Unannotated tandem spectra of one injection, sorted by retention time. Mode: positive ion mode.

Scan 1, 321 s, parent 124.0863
106.0729 (7); 124.0870 (100)

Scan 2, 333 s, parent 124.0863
79.0558 (11); 83.0599 (9); 84.9579 (16); 124.0850 (100)

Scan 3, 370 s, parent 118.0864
76.9243 (5); 104.9418 (8); 118.0887 (100)

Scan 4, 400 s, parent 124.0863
84.0454 (7); 124.0860 (100)

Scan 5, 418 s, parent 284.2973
88.0734 (8); 95.0774 (5); 101.0581 (5); 102.0874 (11); 117.9331 (3); 130.1230 (3); 137.0940 (6); 156.1395 (4); 170.1599 (5); 190.8709 (4); 195.1765 (5); 197.0061 (4); 197.1227 (4); 202.8703 (6); 222.8632 (2); 226.0109 (4); 229.0843 (3); 239.8784 (3); 243.1351 (4); 243.8938 (13); 261.8899 (4); 277.9319 (4); 282.2887 (4); 284.2953 (100)

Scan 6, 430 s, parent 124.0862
101.9611 (7); 115.9626 (17); 118.9734 (4); 124.0850 (100)

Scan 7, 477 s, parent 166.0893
82.0641 (12); 83.0589 (13); 110.0489 (8); 120.0584 (6); 120.0818 (100); 121.0826 (19); 122.1139 (10); 124.0866 (28); 126.0656 (10); 126.0905 (9); 131.0475 (6); 149.0216 (5); 149.0597 (7); 150.0878 (9)

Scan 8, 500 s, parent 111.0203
78.9993 (10); 87.0020 (10); 88.0040 (100); 89.0024 (18); 90.0019 (8); 91.0096 (9); 93.0030 (8); 97.0102 (66); 98.0055 (11)

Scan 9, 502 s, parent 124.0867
83.0598 (3); 124.0869 (100)

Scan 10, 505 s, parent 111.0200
79.0011 (19); 83.0598 (11); 83.9968 (12); 87.9028 (10); 88.0037 (68); 88.9785 (8); 89.0022 (10); 91.9883 (24); 97.0086 (100); 98.0062 (47); 100.0113 (7); 105.8870 (5); 107.0107 (12)

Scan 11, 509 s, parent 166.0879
83.0623 (28); 103.0530 (9); 104.0507 (5); 107.0617 (11); 120.0807 (100); 121.0817 (20); 123.0886 (10); 124.0861 (14); 125.0820 (15); 131.0446 (5); 139.1147 (6); 139.1382 (6); 148.0856 (5); 148.1052 (6); 149.0609 (5); 150.0652 (5); 166.0872 (24)

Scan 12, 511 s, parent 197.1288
81.0741 (6); 109.0778 (7); 137.0746 (6); 154.0736 (5); 155.0769 (6); 169.1355 (14); 179.0481 (5); 179.1437 (5); 197.1301 (100)

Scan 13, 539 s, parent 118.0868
95.9544 (5); 118.0848 (100)

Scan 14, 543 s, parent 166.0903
83.0568 (10); 84.0427 (9); 103.0502 (8); 120.0455 (4); 120.0817 (100); 122.0792 (13); 122.0949 (6); 124.0870 (18); 125.0813 (21); 126.0648 (7); 127.0358 (7); 138.0804 (9); 139.1327 (7); 148.0837 (13); 149.0762 (7); 162.8143 (5); 166.0896 (27)

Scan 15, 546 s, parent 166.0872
84.0410 (5); 103.0521 (3); 115.9666 (3); 118.0707 (5); 120.0122 (4); 120.0824 (100); 121.0704 (3); 121.0886 (5); 122.0699 (4); 122.9840 (5); 124.0858 (26); 125.0864 (4); 126.0666 (5); 131.0511 (5); 136.1016 (4); 148.0834 (12); 149.0480 (3); 149.0781 (4); 156.0614 (4)

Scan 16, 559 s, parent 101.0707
89.0019 (12); 101.0700 (100)

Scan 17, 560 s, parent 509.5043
81.0697 (5); 87.0811 (5); 95.0907 (7); 148.0663 (4); 165.0806 (4); 183.1747 (4); 199.0598 (5); 205.1086 (5); 213.1275 (4); 225.9512 (5); 226.2183 (15); 230.1549 (4); 243.2430 (17); 253.2408 (5); 253.2670 (12); 254.2499 (100); 255.2523 (10); 255.2788 (5); 271.2718 (39); 272.2809 (16); 281.2953 (24); 282.2797 (60); 283.2838 (25); 299.3065 (64); 300.3050 (12); 307.1433 (6); 310.3093 (34); 311.3108 (6); 327.3199 (7); 327.3442 (11); 328.3403 (5); 349.2213 (4); 387.4207 (7); 492.4886 (5); 507.2347 (6); 507.3026 (6)

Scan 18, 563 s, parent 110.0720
78.9974 (9); 83.0710 (7); 88.0065 (58); 93.0032 (8); 97.0097 (16); 98.0032 (10); 106.0160 (15); 110.0726 (100)

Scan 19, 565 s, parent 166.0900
83.0608 (2); 103.0586 (5); 109.0314 (3); 119.0601 (3); 120.0821 (100); 121.0860 (10); 124.0903 (14); 126.0669 (3); 126.0946 (3); 131.0510 (7); 132.0560 (3); 147.0886 (3); 148.0912 (2); 149.0650 (8); 166.0940 (33)

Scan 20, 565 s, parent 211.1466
91.0536 (7); 98.0602 (13); 114.0938 (3); 125.0741 (4); 138.1286 (8); 140.1509 (5); 141.1181 (5); 147.0901 (6); 155.1579 (3); 164.0680 (3); 169.0940 (5); 192.0741 (7); 194.0869 (5); 211.1473 (100)

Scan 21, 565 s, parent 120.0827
103.0570 (31); 104.0590 (18); 120.0814 (100)

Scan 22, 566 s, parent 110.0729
79.0005 (19); 88.0103 (5); 89.0047 (5); 91.0083 (6); 97.0109 (44); 98.0104 (6); 107.0118 (5); 110.0734 (100)

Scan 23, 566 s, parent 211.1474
83.0912 (9); 85.0780 (6); 86.0967 (7); 110.0723 (9); 133.1087 (6); 137.0963 (7); 152.0925 (4); 156.0657 (7); 171.0978 (5); 183.1481 (12); 183.1742 (8); 184.1625 (5); 194.0792 (5); 211.1483 (100)

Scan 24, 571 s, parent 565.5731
123.0816 (4); 167.1060 (3); 179.0108 (3); 183.0787 (3); 190.9047 (2); 216.9250 (2); 281.3007 (31); 282.2363 (4); 282.2840 (100); 283.2872 (22); 299.3085 (47); 300.3133 (9); 300.7555 (2); 302.3124 (2); 309.3320 (30); 310.3162 (99); 311.3201 (28); 320.1757 (2); 327.3411 (56); 328.3426 (11); 329.3353 (2); 377.2866 (2); 380.0960 (2); 382.7957 (2); 389.3204 (2); 395.1875 (2); 395.2156 (2); 399.2332 (2); 407.3134 (2); 426.3434 (2); 547.5659 (4); 562.3599 (2); 563.3433 (3); 565.5735 (95)

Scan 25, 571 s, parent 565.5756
281.2986 (34); 282.2837 (88); 283.2866 (17); 284.2861 (2); 299.3103 (50); 300.3112 (10); 309.3308 (27); 310.3167 (100); 311.3188 (22); 312.3205 (2); 327.3426 (42); 328.3440 (10); 329.3593 (3); 547.5646 (4); 565.5743 (92)

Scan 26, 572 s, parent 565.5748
281.3005 (20); 282.2837 (91); 283.2874 (16); 284.2889 (3); 299.3108 (42); 300.3133 (8); 309.3316 (21); 310.3155 (100); 311.3195 (26); 327.3424 (36); 328.3432 (13); 565.5741 (75)

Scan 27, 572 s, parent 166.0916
79.0577 (9); 84.0627 (8); 86.0368 (11); 93.0439 (11); 103.0560 (24); 107.0534 (6); 120.0830 (100); 121.0803 (15); 123.0858 (8); 124.0875 (48); 125.0852 (16); 136.1010 (11); 138.0933 (5); 149.0672 (8); 149.1121 (8)

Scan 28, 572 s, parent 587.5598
80.9494 (3); 99.0467 (1); 121.9531 (2); 137.0570 (1); 137.9496 (2); 194.0830 (2); 206.9995 (2); 209.0882 (1); 211.1472 (1); 233.2307 (1); 235.9130 (1); 239.0709 (1); 241.0026 (1); 249.0741 (1); 266.1082 (2); 277.1417 (1); 278.2974 (1); 281.1646 (1); 282.3035 (1); 309.0942 (1); 330.1566 (1); 344.1889 (1); 347.3168 (1); 371.1788 (1); 518.3418 (2); 528.4498 (1); 531.3724 (1); 533.5013 (2); 553.4625 (2); 576.9043 (1); 580.4480 (1); 580.5634 (1); 585.3224 (2); 585.5596 (1); 585.6070 (1); 587.5588 (100)

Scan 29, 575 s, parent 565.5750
281.2986 (28); 282.2845 (98); 283.2870 (16); 284.2889 (3); 299.3100 (55); 300.3132 (12); 309.3307 (31); 310.3157 (100); 311.3184 (19); 312.3244 (3); 327.3421 (51); 328.3448 (14); 329.3521 (2); 547.5668 (2); 565.5752 (95)

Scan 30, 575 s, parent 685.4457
102.0526 (4); 115.9598 (3); 121.0426 (4); 181.0796 (2); 230.1176 (2); 233.1308 (3); 237.1128 (2); 282.2834 (4); 283.2857 (2); 288.1317 (3); 291.2250 (2); 305.2144 (2); 307.2371 (3); 310.1557 (3); 311.1874 (4); 327.2029 (3); 369.1836 (2); 425.1989 (4); 496.2610 (2); 497.2758 (6); 517.4813 (4); 553.3588 (2); 569.3374 (2); 588.5513 (3); 609.3815 (2); 626.5795 (2); 644.9615 (2); 666.4516 (3); 682.5514 (3); 683.0010 (3); 683.4402 (2); 683.5292 (2); 685.4487 (100)

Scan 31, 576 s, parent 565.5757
281.3004 (31); 282.2839 (77); 283.2880 (17); 299.3102 (53); 300.3133 (10); 309.3316 (34); 310.3153 (85); 311.3190 (18); 327.3427 (54); 328.3449 (13); 547.5667 (3); 565.5758 (100)

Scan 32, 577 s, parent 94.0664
94.0667 (100)

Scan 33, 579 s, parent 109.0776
78.9986 (13); 97.0098 (10); 109.0764 (100)

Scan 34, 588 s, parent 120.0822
95.1018 (6); 103.0552 (13); 120.0823 (100)

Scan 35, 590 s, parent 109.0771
82.0668 (9); 88.0073 (16); 109.0770 (100)

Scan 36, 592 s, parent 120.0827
103.0575 (15); 104.0671 (6); 105.0735 (11); 120.0818 (100)

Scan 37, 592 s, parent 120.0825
93.0733 (7); 103.0572 (13); 105.0723 (15); 110.9454 (11); 120.0831 (100)

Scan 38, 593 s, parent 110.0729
78.9998 (8); 79.9967 (9); 86.0063 (7); 87.0061 (10); 88.0048 (20); 89.0050 (18); 97.0122 (6); 97.9746 (9); 100.0195 (6); 110.0727 (100)

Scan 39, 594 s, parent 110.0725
88.0039 (13); 93.0476 (5); 97.0132 (9); 106.0134 (12); 110.0744 (100)

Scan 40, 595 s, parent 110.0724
83.9987 (4); 88.0005 (6); 90.9902 (6); 92.0552 (5); 97.0099 (7); 110.0716 (100)

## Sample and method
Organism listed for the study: Homo sapiens
Acquired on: maXis
Setting: anaerobic
Material: culture supernatant
Strain: Bifidobacterium angulatum F16 22
Extract: SPE, 100% methanol elution
Medium: tryptic soy broth
Method: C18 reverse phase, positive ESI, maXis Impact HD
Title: HMP cultures full set
Repository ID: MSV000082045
